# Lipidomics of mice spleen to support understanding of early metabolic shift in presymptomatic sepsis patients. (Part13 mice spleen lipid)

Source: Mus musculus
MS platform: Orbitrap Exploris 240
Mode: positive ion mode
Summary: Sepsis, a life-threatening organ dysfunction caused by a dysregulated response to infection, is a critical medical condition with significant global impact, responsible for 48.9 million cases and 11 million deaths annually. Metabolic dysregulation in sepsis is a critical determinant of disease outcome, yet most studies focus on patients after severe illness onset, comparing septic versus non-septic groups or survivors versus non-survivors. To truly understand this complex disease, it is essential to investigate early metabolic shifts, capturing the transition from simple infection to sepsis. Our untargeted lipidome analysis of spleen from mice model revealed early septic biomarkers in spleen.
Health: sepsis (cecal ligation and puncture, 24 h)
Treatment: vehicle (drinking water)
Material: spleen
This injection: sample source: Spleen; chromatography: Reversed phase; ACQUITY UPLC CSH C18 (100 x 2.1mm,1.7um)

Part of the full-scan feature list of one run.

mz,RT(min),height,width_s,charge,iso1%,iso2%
462.146,1.42,4.9e5,3,-,-,-
767.159,1.42,4.2e5,5,-,-,-
551.381,1.42,3.1e5,5,-,-,-
227.451,1.42,2.8e5,5,-,-,-
388.254,1.42,2.6e5,16,-,-,-
429.089,1.43,2.1e6,5,-,-,-
248.059,1.43,1.7e6,4,-,-,-
227.022,1.43,1.6e6,5,-,-,-
449.115,1.43,1.1e6,4,-,-,-
430.089,1.43,1.1e6,4,-,-,-
431.086,1.43,7.4e5,4,1,39,-
375.096,1.43,7.3e5,4,-,-,-
482.405,1.43,7.0e5,9,1,27,-
283.030,1.43,6.7e5,4,-,-,-
226.042,1.43,6.5e5,4,-,-,-
227.040,1.43,5.9e5,3,-,-,-
341.109,1.43,5.9e5,5,-,-,-
241.074,1.43,5.3e5,4,-,-,-
552.196,1.43,4.0e5,5,-,-,-
209.012,1.43,3.2e5,3,-,-,-
639.038,1.43,2.6e5,3,-,-,-
239.149,1.43,2.4e5,7,-,-,-
590.349,1.44,1.3e6,3,1,32,-
558.319,1.44,7.9e5,3,-,-,-
322.078,1.44,5.4e5,5,-,-,-
632.394,1.44,5.2e5,5,-,-,-
618.379,1.44,4.5e5,3,-,-,-
342.336,1.44,4.4e5,4,-,-,-
496.170,1.44,3.3e5,5,-,-,-
203.086,1.45,1.3e6,5,-,-,-
357.300,1.45,7.8e5,3,-,-,-
636.423,1.45,5.1e5,5,-,-,-
710.777,1.45,4.6e5,2,-,-,-
417.321,1.45,4.4e5,3,-,-,-
399.311,1.46,9.3e5,4,-,-,-
438.379,1.46,6.2e5,11,-,-,-
439.303,1.46,5.4e5,4,-,-,-
339.289,1.46,3.2e5,4,-,-,-
490.410,1.46,2.5e5,4,-,-,-
407.337,1.48,7.1e5,3,-,-,-
